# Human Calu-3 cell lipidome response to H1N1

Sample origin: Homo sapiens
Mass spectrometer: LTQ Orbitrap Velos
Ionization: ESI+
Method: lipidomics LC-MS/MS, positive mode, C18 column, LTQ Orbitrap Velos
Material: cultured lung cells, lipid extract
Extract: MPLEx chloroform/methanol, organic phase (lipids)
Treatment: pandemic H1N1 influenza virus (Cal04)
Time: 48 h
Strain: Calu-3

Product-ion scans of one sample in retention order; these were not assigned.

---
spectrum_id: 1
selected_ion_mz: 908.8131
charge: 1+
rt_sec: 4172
mz: [894.305, 891.850, 890.879, 879.961, 872.971, 865.870, 849.702, 848.877, 838.525, 785.858, 783.828, 728.226, 653.487, 636.548, 627.817, 627.000, 599.518, 575.538, 555.750, 343.266, 311.298, 284.335]
intensity: [19, 14, 31, 12, 21, 14, 29, 23, 20, 13, 13, 18, 20, 15, 12, 15, 19, 13, 11, 17, 100, 12]

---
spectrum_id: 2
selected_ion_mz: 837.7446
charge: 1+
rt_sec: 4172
mz: [837.732, 820.654, 819.788, 779.777, 778.685, 750.780, 682.701, 611.045, 609.557, 608.750, 599.563, 598.658, 597.557, 595.562, 583.541, 581.603, 557.595, 555.611, 553.609, 525.383, 517.699, 507.583]
intensity: [100, 2, 11, 6, 63, 4, 3, 2, 8, 2, 3, 3, 8, 3, 6, 6, 6, 10, 4, 4, 3, 3]

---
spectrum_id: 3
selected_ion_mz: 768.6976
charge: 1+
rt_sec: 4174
mz: [711.137, 709.572, 672.433, 607.733, 592.875, 579.696, 552.703, 551.576, 523.461, 502.360, 495.467, 467.683, 300.174, 184.039]
intensity: [1, 12, 2, 2, 2, 10, 3, 37, 75, 1, 100, 2, 1, 7]

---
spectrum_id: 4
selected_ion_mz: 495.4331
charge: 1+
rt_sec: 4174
mz: [495.433, 439.197, 383.134, 239.233, 221.223, 211.202, 193.192, 183.171, 165.161, 155.141, 151.146, 137.130, 125.130, 123.115, 111.115, 109.100, 99.116, 99.079, 97.100, 95.084]
intensity: [100, 6, 3, 9, 1, 14, 3, 17, 5, 1, 3, 8, 2, 18, 8, 43, 1, 1, 14, 56]

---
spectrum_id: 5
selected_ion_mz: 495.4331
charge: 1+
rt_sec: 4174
mz: [440.100, 439.187, 383.089, 285.202, 239.152, 221.165, 211.163, 193.133, 183.112, 165.155, 155.185, 151.192, 123.076, 111.064, 109.023]
intensity: [19, 57, 5, 5, 100, 10, 79, 5, 86, 11, 4, 6, 22, 7, 30]

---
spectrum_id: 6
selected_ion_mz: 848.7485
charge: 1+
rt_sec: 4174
mz: [603.516, 577.501, 576.498, 575.493, 551.485, 550.480, 549.470, 548.466, 547.464, 266.252, 265.249, 238.221, 237.217, 184.070, 135.115, 123.115, 122.103, 121.099, 111.115, 109.100, 97.100, 95.084]
intensity: [22, 100, 79, 25, 14, 15, 83, 66, 20, 14, 15, 16, 21, 37, 27, 20, 12, 29, 12, 31, 23, 37]

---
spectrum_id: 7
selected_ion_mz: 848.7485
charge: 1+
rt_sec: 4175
mz: [831.790, 830.898, 813.835, 605.585, 604.581, 603.549, 602.563, 601.553, 593.437, 579.551, 578.513, 577.538, 576.560, 575.550, 574.556, 551.542, 550.490, 549.523, 548.513, 547.520, 538.641, 536.674]
intensity: [77, 4, 6, 9, 7, 21, 12, 3, 2, 10, 9, 100, 73, 34, 6, 15, 11, 76, 64, 19, 4, 3]

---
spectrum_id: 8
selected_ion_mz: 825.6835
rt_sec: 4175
mz: [766.612, 625.570, 603.586, 599.567, 598.566, 597.540, 575.567, 572.634, 571.537, 569.520, 549.543, 547.553, 545.497, 544.508, 543.489, 521.527]
intensity: [4, 29, 4, 9, 2, 66, 6, 2, 81, 31, 10, 2, 10, 3, 100, 10]

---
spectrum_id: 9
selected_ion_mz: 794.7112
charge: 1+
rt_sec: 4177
mz: [777.710, 605.704, 577.573, 551.588, 549.516, 524.368, 523.462, 521.508, 495.457, 493.540, 467.550]
intensity: [20, 3, 53, 10, 100, 2, 77, 80, 79, 8, 4]

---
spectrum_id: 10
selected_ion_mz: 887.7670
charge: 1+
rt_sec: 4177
mz: [887.756, 806.943, 759.885, 636.009, 633.534, 631.514, 613.188, 601.756, 552.664, 549.447, 498.148, 423.029, 345.115, 324.720, 286.807, 283.701, 185.074, 184.070, 124.998, 109.099, 95.085, 94.111]
intensity: [65, 2, 1, 2, 4, 3, 1, 1, 1, 2, 2, 1, 1, 2, 2, 1, 11, 100, 2, 2, 3, 1]

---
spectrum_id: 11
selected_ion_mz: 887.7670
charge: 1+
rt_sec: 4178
mz: [870.919, 870.092, 869.380, 852.016, 828.084, 808.674, 674.728, 659.712, 645.730, 634.533, 633.671, 631.655, 619.725, 606.542, 605.661, 603.680, 559.611, 545.038, 445.684, 310.045, 184.077]
intensity: [22, 52, 16, 21, 18, 32, 30, 30, 30, 22, 61, 100, 27, 38, 46, 30, 16, 15, 32, 16, 15]

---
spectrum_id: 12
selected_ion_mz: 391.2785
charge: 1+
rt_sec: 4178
mz: [375.389, 374.058, 373.319, 348.915, 324.972, 281.178, 279.263, 149.016]
intensity: [55, 12, 100, 20, 32, 37, 29, 22]

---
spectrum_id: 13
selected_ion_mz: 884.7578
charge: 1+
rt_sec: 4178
mz: [884.765, 599.493, 589.509, 587.494, 585.478, 575.497, 561.477, 337.267, 185.074, 184.070, 161.130, 149.130, 135.115, 133.099, 123.115, 121.099, 119.084, 109.100, 107.084, 97.100, 95.084, 93.069]
intensity: [5, 11, 8, 13, 10, 5, 3, 3, 8, 100, 3, 5, 8, 3, 5, 9, 3, 9, 4, 4, 12, 4]

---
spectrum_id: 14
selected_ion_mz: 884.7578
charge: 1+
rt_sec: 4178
mz: [867.904, 867.012, 865.851, 849.874, 848.885, 841.794, 826.951, 812.973, 685.277, 674.623, 641.783, 603.819, 602.230, 601.623, 589.698, 587.538, 585.734, 575.745, 571.642, 541.222, 422.504, 264.097]
intensity: [15, 100, 42, 20, 30, 43, 39, 14, 36, 18, 20, 16, 13, 17, 14, 18, 25, 20, 23, 20, 15, 15]

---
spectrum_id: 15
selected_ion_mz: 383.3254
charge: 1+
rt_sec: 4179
mz: [378.983, 372.130, 365.386, 364.709, 338.720, 327.135, 269.199, 245.007, 233.218, 123.107]
intensity: [12, 10, 100, 14, 7, 68, 8, 8, 4, 8]

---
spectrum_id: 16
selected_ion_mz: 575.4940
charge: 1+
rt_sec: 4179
mz: [575.495, 265.249, 263.233, 247.238, 239.233, 237.218, 219.207, 163.146, 153.125, 151.146, 149.130, 139.110, 137.131, 135.115, 123.115, 121.099, 111.115, 109.100, 107.084, 97.100, 95.084, 93.069]
intensity: [100, 13, 9, 6, 5, 14, 8, 8, 4, 6, 17, 4, 13, 32, 21, 32, 11, 35, 11, 23, 53, 10]

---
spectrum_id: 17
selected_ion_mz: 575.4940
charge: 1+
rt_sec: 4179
mz: [519.501, 501.543, 483.446, 339.280, 321.240, 319.225, 313.253, 311.206, 293.175, 265.197, 263.218, 247.188, 245.181, 239.165, 237.183, 219.157, 163.071, 151.058, 149.055, 137.046, 135.020, 121.033]
intensity: [16, 42, 10, 72, 29, 97, 41, 23, 13, 100, 50, 25, 23, 27, 76, 19, 15, 9, 18, 8, 21, 11]

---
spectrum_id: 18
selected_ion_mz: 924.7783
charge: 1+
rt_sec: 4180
mz: [627.516, 626.511, 625.503, 603.516, 602.513, 577.502, 576.498, 339.284, 203.176, 184.070, 135.115, 133.099, 131.084, 123.115, 121.099, 119.084, 109.100, 107.084, 105.068, 95.084, 93.069, 91.053]
intensity: [20, 16, 22, 39, 37, 29, 26, 17, 18, 100, 26, 21, 19, 20, 38, 23, 33, 20, 21, 55, 21, 21]

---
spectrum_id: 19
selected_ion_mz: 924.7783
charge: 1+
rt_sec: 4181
mz: [908.756, 907.807, 889.825, 653.617, 652.587, 651.571, 650.595, 627.573, 626.567, 625.527, 624.593, 623.608, 605.539, 604.550, 603.561, 602.538, 601.563, 600.807, 577.616, 576.562, 575.675, 314.206]
intensity: [2, 100, 7, 6, 4, 6, 3, 10, 8, 12, 9, 2, 3, 3, 26, 27, 8, 2, 10, 10, 4, 2]

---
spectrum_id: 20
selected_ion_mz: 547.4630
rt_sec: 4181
mz: [547.463, 305.133, 263.233, 245.223, 237.218, 219.207, 211.202, 175.145, 163.146, 161.130, 151.146, 149.130, 137.130, 135.115, 123.115, 121.099, 111.115, 109.100, 107.084, 97.100, 95.084, 93.069]
intensity: [100, 3, 8, 2, 7, 3, 7, 2, 3, 2, 2, 5, 6, 9, 9, 9, 4, 13, 3, 6, 18, 3]

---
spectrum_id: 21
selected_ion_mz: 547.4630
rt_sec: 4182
mz: [473.450, 455.466, 335.218, 319.253, 311.262, 293.298, 285.263, 265.242, 263.151, 245.220, 237.170, 235.208, 219.223, 211.130, 209.218, 191.205, 177.138, 163.166, 149.143, 137.135, 135.059, 121.083]
intensity: [29, 10, 12, 100, 48, 8, 43, 23, 81, 24, 73, 11, 17, 37, 12, 9, 15, 15, 15, 10, 29, 14]

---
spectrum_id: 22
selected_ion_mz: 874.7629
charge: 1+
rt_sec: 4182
mz: [603.516, 602.514, 577.500, 576.498, 575.488, 574.483, 185.074, 184.070, 149.130, 137.130, 136.118, 135.115, 123.115, 122.103, 121.099, 110.103, 109.100, 107.084, 97.100, 96.088, 95.084, 93.069]
intensity: [21, 16, 24, 20, 27, 21, 17, 100, 22, 16, 18, 45, 32, 17, 52, 17, 58, 25, 31, 26, 91, 25]

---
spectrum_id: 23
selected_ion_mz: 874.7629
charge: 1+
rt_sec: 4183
mz: [858.536, 857.803, 857.058, 839.747, 619.524, 605.578, 604.564, 603.572, 602.596, 601.598, 577.568, 576.574, 575.575, 574.593, 573.602, 561.576, 551.564, 550.576, 549.610, 548.673, 538.686, 537.605]
intensity: [3, 100, 9, 13, 2, 7, 6, 54, 43, 13, 34, 32, 60, 48, 15, 2, 3, 3, 2, 2, 2, 2]

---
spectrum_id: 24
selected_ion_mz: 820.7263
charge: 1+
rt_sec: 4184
mz: [604.528, 578.515, 576.497, 575.495, 550.482, 549.479, 548.467, 547.462, 524.466, 523.464, 522.452, 521.448, 263.233, 237.217, 211.202, 149.130, 135.115, 123.115, 121.100, 109.100, 97.100, 95.084]
intensity: [17, 15, 100, 33, 80, 37, 95, 40, 79, 40, 53, 34, 10, 10, 15, 9, 17, 25, 11, 37, 13, 47]

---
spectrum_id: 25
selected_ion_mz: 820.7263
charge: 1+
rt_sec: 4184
mz: [804.767, 786.785, 604.584, 603.613, 578.586, 577.595, 576.555, 575.536, 552.640, 551.534, 550.530, 549.543, 548.548, 547.535, 524.529, 523.523, 522.525, 521.516, 520.582, 519.487, 496.581, 495.497]
intensity: [41, 5, 14, 5, 23, 9, 100, 39, 4, 3, 89, 43, 83, 34, 84, 47, 55, 31, 4, 2, 3, 3]

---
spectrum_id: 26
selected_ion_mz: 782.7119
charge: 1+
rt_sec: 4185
mz: [639.328, 599.492, 577.504, 565.510, 551.491, 539.007, 537.479, 523.464, 509.448, 495.432, 444.379, 300.703, 264.048, 239.236, 211.201, 184.070, 146.979, 129.102, 123.115, 109.100, 97.100, 95.084]
intensity: [7, 15, 17, 10, 19, 7, 71, 70, 100, 17, 7, 7, 7, 16, 10, 69, 39, 7, 12, 23, 11, 28]

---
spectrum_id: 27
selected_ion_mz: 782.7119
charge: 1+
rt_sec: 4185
mz: [782.707, 765.346, 764.524, 752.460, 746.961, 739.861, 732.603, 723.583, 641.966, 599.647, 565.462, 551.517, 538.083, 537.471, 523.536, 509.470, 495.566, 481.517, 467.284]
intensity: [18, 1, 5, 1, 1, 1, 1, 16, 2, 4, 4, 27, 2, 70, 62, 100, 20, 8, 2]

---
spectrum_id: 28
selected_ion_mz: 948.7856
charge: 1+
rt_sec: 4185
mz: [932.860, 931.857, 930.573, 913.925, 677.687, 653.575, 651.595, 650.401, 649.529, 629.659, 627.639, 625.648, 623.561, 603.640, 602.769, 601.574, 599.659, 575.564, 369.401, 339.237, 337.327, 313.160]
intensity: [2, 100, 2, 7, 3, 3, 27, 1, 36, 3, 5, 4, 3, 5, 2, 36, 6, 2, 1, 3, 1, 3]

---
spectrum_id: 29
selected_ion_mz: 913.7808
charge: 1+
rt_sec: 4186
mz: [913.771, 851.675, 783.040, 710.516, 678.462, 633.538, 579.539, 507.618, 400.993, 380.676, 363.967, 191.879, 185.074, 184.070, 170.943, 133.098, 124.998, 121.100, 109.099, 97.100, 96.088, 95.084]
intensity: [37, 3, 2, 2, 2, 7, 3, 2, 3, 2, 2, 2, 9, 100, 2, 2, 5, 4, 5, 3, 2, 7]

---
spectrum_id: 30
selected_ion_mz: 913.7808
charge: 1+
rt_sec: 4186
mz: [896.702, 895.817, 881.122, 879.203, 870.797, 855.887, 854.104, 744.765, 685.514, 674.821, 671.629, 658.533, 657.839, 645.701, 641.563, 634.440, 633.700, 631.685, 603.851, 579.569, 563.760, 547.852]
intensity: [13, 11, 12, 24, 11, 25, 35, 11, 16, 16, 13, 31, 60, 17, 10, 12, 100, 33, 13, 17, 19, 22]

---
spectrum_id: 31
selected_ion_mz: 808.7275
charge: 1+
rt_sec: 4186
mz: [753.438, 750.370, 749.485, 698.288, 670.551, 640.904, 562.045, 483.397, 440.432, 426.499, 363.193, 335.285]
intensity: [100, 18, 96, 61, 23, 85, 20, 28, 12, 20, 52, 39]

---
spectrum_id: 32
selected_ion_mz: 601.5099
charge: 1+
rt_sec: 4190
mz: [601.509, 263.233, 175.145, 163.146, 161.130, 149.130, 147.115, 137.130, 135.115, 133.099, 123.115, 121.099, 119.084, 111.115, 111.079, 109.100, 107.084, 105.068, 97.100, 95.084, 93.069, 91.053]
intensity: [8, 8, 8, 10, 10, 16, 10, 12, 37, 14, 28, 46, 12, 9, 6, 61, 26, 10, 25, 100, 31, 12]

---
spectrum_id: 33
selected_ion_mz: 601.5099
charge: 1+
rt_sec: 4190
mz: [583.651, 545.531, 527.620, 509.587, 339.303, 337.275, 321.360, 319.271, 301.287, 265.228, 263.197, 249.171, 247.262, 245.150, 189.167, 177.163, 175.173, 163.149, 161.123, 151.134, 149.168, 135.036]
intensity: [9, 31, 39, 14, 43, 14, 23, 100, 7, 69, 53, 9, 14, 18, 8, 7, 8, 15, 9, 9, 8, 10]

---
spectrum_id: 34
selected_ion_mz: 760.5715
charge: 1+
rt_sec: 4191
mz: [752.004, 743.734, 742.917, 742.142, 725.703, 724.963, 701.966, 673.507, 666.047, 619.539, 587.480, 580.622, 565.160, 551.406, 503.679, 496.962, 462.558, 458.656, 359.147, 353.290, 348.405, 184.023]
intensity: [68, 78, 41, 100, 78, 85, 72, 38, 21, 32, 50, 29, 29, 64, 61, 35, 23, 44, 52, 39, 33, 66]

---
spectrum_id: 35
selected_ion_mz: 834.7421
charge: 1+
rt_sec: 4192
mz: [603.524, 589.509, 575.493, 563.493, 561.478, 549.479, 547.464, 537.478, 535.463, 521.448, 265.248, 237.218, 184.070, 149.130, 137.130, 135.115, 123.115, 121.099, 111.115, 109.100, 97.100, 95.084]
intensity: [15, 33, 37, 47, 17, 41, 6, 13, 100, 8, 16, 6, 17, 7, 8, 13, 14, 10, 7, 18, 13, 30]

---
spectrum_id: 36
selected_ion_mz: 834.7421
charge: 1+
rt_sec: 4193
mz: [817.969, 817.011, 792.756, 747.741, 617.540, 604.905, 603.648, 593.917, 591.778, 589.677, 580.246, 577.577, 575.637, 563.631, 561.502, 556.637, 549.593, 545.665, 537.562, 535.584, 521.526, 474.456]
intensity: [28, 14, 4, 5, 8, 4, 26, 3, 9, 43, 3, 4, 47, 89, 8, 3, 42, 3, 23, 100, 11, 3]

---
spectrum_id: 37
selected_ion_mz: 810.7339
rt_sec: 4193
mz: [793.762, 792.787, 754.575, 751.645, 579.541, 578.697, 577.550, 565.557, 564.499, 551.609, 550.803, 539.430, 537.597, 536.574, 525.456, 524.574, 523.411, 511.584, 510.527, 509.550, 482.571, 184.025]
intensity: [61, 41, 18, 87, 31, 20, 18, 62, 55, 47, 33, 50, 100, 63, 54, 44, 31, 66, 49, 25, 54, 25]

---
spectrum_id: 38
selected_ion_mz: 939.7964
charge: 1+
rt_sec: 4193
mz: [939.794, 683.541, 631.518, 566.394, 504.351, 398.990, 389.149, 327.357, 291.227, 208.184, 185.076, 184.071, 140.829, 125.109]
intensity: [100, 5, 7, 5, 4, 5, 4, 4, 49, 6, 5, 44, 4, 4]

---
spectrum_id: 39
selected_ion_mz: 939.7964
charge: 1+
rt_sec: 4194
mz: [922.869, 921.947, 921.050, 896.743, 895.566, 880.712, 879.739, 876.933, 711.833, 685.661, 683.551, 657.505, 655.582, 635.631, 634.677, 633.685, 632.604, 631.590, 601.770, 490.983, 347.349, 291.265]
intensity: [18, 100, 42, 20, 14, 30, 34, 14, 23, 20, 24, 21, 96, 22, 17, 66, 14, 69, 21, 15, 51, 75]

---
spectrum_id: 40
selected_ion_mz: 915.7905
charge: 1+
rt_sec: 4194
mz: [915.791, 911.698, 871.053, 825.157, 661.329, 654.211, 579.494, 577.515, 563.010, 488.064, 400.995, 345.196, 343.092, 185.075, 184.070, 154.962, 150.098, 138.008, 124.997, 120.963, 109.099, 95.085]
intensity: [23, 2, 2, 2, 2, 2, 2, 2, 2, 2, 3, 2, 2, 8, 100, 2, 2, 2, 3, 2, 3, 5]

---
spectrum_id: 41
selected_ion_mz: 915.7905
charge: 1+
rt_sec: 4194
mz: [899.634, 898.808, 897.518, 886.448, 883.775, 856.890, 855.720, 673.654, 659.624, 648.612, 647.664, 637.509, 633.538, 625.536, 616.539, 611.603, 597.518, 589.723, 585.557, 583.647, 577.428, 571.631]
intensity: [16, 100, 73, 17, 13, 23, 44, 20, 36, 22, 51, 12, 68, 14, 15, 36, 16, 12, 21, 12, 18, 13]

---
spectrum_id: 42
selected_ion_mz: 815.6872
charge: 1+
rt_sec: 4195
mz: [799.726, 797.971, 758.942, 615.820, 614.490, 609.218, 601.762, 600.643, 588.120, 587.499, 586.643, 575.772, 573.512, 572.625, 561.620, 559.622, 546.614, 533.419, 532.589, 531.517, 525.436, 184.022]
intensity: [27, 43, 11, 15, 10, 8, 19, 14, 12, 34, 20, 11, 27, 12, 19, 46, 15, 31, 17, 9, 17, 100]

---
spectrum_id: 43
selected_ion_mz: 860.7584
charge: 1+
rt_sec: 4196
mz: [602.513, 601.512, 590.514, 589.511, 576.497, 575.493, 564.496, 563.491, 562.482, 561.478, 265.250, 237.219, 184.070, 149.130, 137.130, 135.115, 123.115, 121.099, 111.115, 109.100, 97.100, 95.084]
intensity: [33, 16, 66, 27, 57, 29, 37, 17, 100, 47, 13, 14, 71, 14, 12, 23, 15, 20, 12, 30, 22, 43]

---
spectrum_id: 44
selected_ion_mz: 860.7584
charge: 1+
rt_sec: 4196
mz: [844.719, 843.902, 637.600, 619.624, 605.793, 590.775, 587.641, 579.695, 577.726, 563.560, 562.645, 561.595, 551.716, 549.590, 537.523, 531.634, 523.655, 503.389, 369.402, 339.369, 313.203, 281.153]
intensity: [17, 17, 25, 10, 20, 13, 23, 13, 19, 15, 9, 17, 20, 46, 85, 7, 100, 7, 6, 16, 19, 8]

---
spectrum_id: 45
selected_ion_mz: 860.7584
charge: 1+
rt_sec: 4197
mz: [601.509, 589.509, 575.495, 563.494, 561.479, 339.284, 265.248, 263.233, 251.233, 237.217, 186.075, 185.074, 184.070, 149.130, 137.131, 135.115, 123.115, 121.099, 111.115, 109.100, 97.100, 95.084]
intensity: [29, 67, 57, 41, 100, 6, 20, 6, 10, 14, 10, 15, 81, 10, 9, 21, 13, 18, 9, 21, 16, 33]

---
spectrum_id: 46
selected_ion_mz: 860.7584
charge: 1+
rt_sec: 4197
mz: [843.899, 842.988, 802.849, 762.964, 748.719, 734.885, 690.757, 635.286, 631.673, 603.616, 601.720, 589.572, 577.451, 576.081, 574.389, 566.602, 561.567, 549.525, 527.609, 396.243, 361.196, 321.182]
intensity: [52, 61, 35, 36, 22, 20, 20, 27, 28, 75, 76, 55, 100, 23, 22, 42, 89, 37, 18, 23, 18, 26]

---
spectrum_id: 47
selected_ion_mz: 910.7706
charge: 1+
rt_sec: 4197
mz: [637.510, 625.510, 611.494, 589.510, 563.494, 339.284, 325.269, 203.176, 184.071, 135.115, 133.099, 131.084, 123.115, 121.099, 119.084, 109.100, 107.084, 105.069, 97.100, 95.084, 93.069, 91.053]
intensity: [33, 45, 47, 100, 63, 41, 34, 40, 90, 46, 37, 35, 29, 62, 40, 52, 28, 34, 26, 79, 30, 30]

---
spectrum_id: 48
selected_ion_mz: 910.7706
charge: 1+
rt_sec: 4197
mz: [894.090, 893.161, 892.424, 889.102, 882.572, 855.511, 853.889, 851.721, 822.932, 822.119, 653.783, 640.787, 637.483, 631.764, 629.769, 628.578, 626.722, 613.566, 601.525, 599.570, 589.688, 579.698]
intensity: [48, 100, 60, 46, 32, 26, 52, 56, 28, 29, 31, 46, 48, 26, 29, 46, 44, 27, 71, 37, 57, 45]

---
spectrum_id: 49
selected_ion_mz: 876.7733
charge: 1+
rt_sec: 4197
mz: [817.593, 605.531, 604.519, 603.517, 602.503, 601.497, 580.523, 579.514, 578.505, 577.503, 576.491, 575.490, 551.483, 184.070, 146.979, 137.130, 135.115, 123.115, 121.100, 109.099, 97.100, 95.084]
intensity: [20, 8, 13, 25, 17, 11, 10, 23, 23, 63, 29, 25, 10, 100, 19, 8, 14, 14, 16, 19, 13, 33]

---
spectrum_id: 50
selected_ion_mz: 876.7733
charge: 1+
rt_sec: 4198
mz: [859.816, 858.702, 841.850, 817.745, 649.602, 625.694, 623.552, 621.544, 604.621, 603.534, 602.627, 601.605, 599.485, 597.530, 595.514, 579.660, 578.633, 577.590, 576.553, 575.655, 573.501, 571.622]
intensity: [100, 10, 14, 51, 16, 7, 43, 88, 14, 28, 18, 13, 50, 95, 84, 17, 22, 58, 19, 22, 11, 20]

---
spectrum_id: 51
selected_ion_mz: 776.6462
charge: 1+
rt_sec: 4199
mz: [767.264, 758.808, 747.916, 733.736, 722.959, 716.782, 652.721, 621.557, 592.011, 548.543, 508.523, 495.526, 438.502, 412.411, 398.397, 395.349, 390.247, 380.660, 376.980, 211.182, 184.972, 184.087]
intensity: [5, 8, 4, 10, 3, 10, 5, 5, 4, 5, 4, 4, 3, 7, 3, 3, 6, 5, 3, 3, 11, 100]

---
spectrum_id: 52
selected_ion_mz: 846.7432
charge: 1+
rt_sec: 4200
mz: [601.510, 577.510, 575.494, 573.479, 551.494, 549.480, 547.464, 523.465, 313.269, 261.217, 239.233, 184.070, 149.130, 137.130, 135.115, 123.115, 121.100, 109.100, 107.084, 97.100, 95.084, 93.068]
intensity: [19, 27, 38, 100, 42, 42, 32, 20, 19, 12, 15, 17, 8, 11, 15, 17, 22, 29, 10, 12, 41, 9]

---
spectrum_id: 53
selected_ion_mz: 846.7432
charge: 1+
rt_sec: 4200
mz: [830.742, 829.716, 811.832, 605.714, 603.623, 601.583, 591.798, 577.563, 575.605, 574.523, 573.526, 551.536, 550.247, 549.489, 547.501, 545.577, 523.558, 521.402, 339.284, 317.350, 313.304, 261.282]
intensity: [2, 100, 25, 4, 9, 18, 1, 34, 37, 2, 72, 41, 2, 48, 21, 6, 20, 3, 2, 1, 4, 3]

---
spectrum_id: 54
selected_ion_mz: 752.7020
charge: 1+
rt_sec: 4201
mz: [736.638, 735.708, 734.848, 733.912, 694.870, 693.653, 611.664, 577.537, 563.561, 549.557, 535.614, 507.566, 493.512, 481.558, 479.464, 467.459, 453.466, 392.276, 390.337, 389.354, 364.144, 361.310]
intensity: [3, 93, 35, 13, 5, 6, 10, 7, 38, 4, 18, 26, 2, 19, 100, 12, 35, 33, 3, 6, 17, 12]

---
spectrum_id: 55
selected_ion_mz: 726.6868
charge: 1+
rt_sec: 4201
mz: [725.081, 718.154, 709.619, 708.479, 694.292, 684.937, 674.377, 668.345, 667.430, 639.664, 585.621, 571.720, 537.430, 509.436, 481.564, 453.445, 427.362, 425.453, 390.421, 364.311, 363.352, 297.329]
intensity: [8, 9, 100, 60, 9, 10, 8, 8, 29, 6, 20, 9, 8, 6, 25, 26, 45, 6, 16, 26, 15, 6]

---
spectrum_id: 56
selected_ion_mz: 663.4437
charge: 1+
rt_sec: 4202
mz: [645.763, 644.889, 607.403, 551.337]
intensity: [1, 1, 100, 14]

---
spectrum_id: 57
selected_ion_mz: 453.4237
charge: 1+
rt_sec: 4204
mz: [453.423, 402.143, 327.071, 297.273, 260.938, 239.235, 213.181, 173.151, 155.141, 141.162, 137.130, 131.166, 127.111, 124.847, 123.115, 121.146, 111.115, 109.100, 99.115, 97.958, 97.100, 95.084]
intensity: [100, 3, 3, 4, 3, 6, 11, 6, 39, 4, 11, 3, 3, 3, 7, 3, 4, 13, 8, 3, 11, 33]

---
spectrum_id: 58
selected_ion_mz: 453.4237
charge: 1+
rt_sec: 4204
mz: [435.370, 411.275, 297.235, 281.189, 263.224, 253.314, 239.277, 213.181, 207.229, 197.108, 183.094, 179.192, 169.093, 155.137, 151.122, 141.096, 137.167, 127.068, 123.104, 113.120, 109.057, 99.079]
intensity: [25, 19, 26, 100, 39, 18, 20, 19, 9, 72, 23, 15, 35, 64, 9, 51, 12, 29, 24, 22, 15, 32]

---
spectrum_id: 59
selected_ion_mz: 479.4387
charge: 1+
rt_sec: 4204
mz: [479.439, 331.399, 317.250, 307.294, 265.249, 213.182, 205.194, 163.145, 155.141, 151.146, 149.130, 137.130, 135.114, 125.131, 123.115, 121.099, 111.115, 109.100, 107.083, 97.100, 95.084, 93.069]
intensity: [29, 2, 2, 2, 3, 5, 2, 3, 9, 3, 4, 8, 8, 11, 9, 8, 54, 17, 3, 100, 25, 3]

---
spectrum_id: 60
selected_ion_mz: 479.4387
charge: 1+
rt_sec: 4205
mz: [307.295, 289.267, 225.225, 219.187, 213.151, 207.261, 205.231, 197.145, 193.196, 191.214, 179.201, 177.146, 165.198, 163.077, 155.187, 151.119, 149.080, 137.020, 135.058, 123.066, 121.113, 111.141]
intensity: [100, 52, 8, 8, 7, 7, 8, 25, 5, 12, 9, 8, 7, 14, 5, 8, 17, 9, 15, 17, 12, 9]
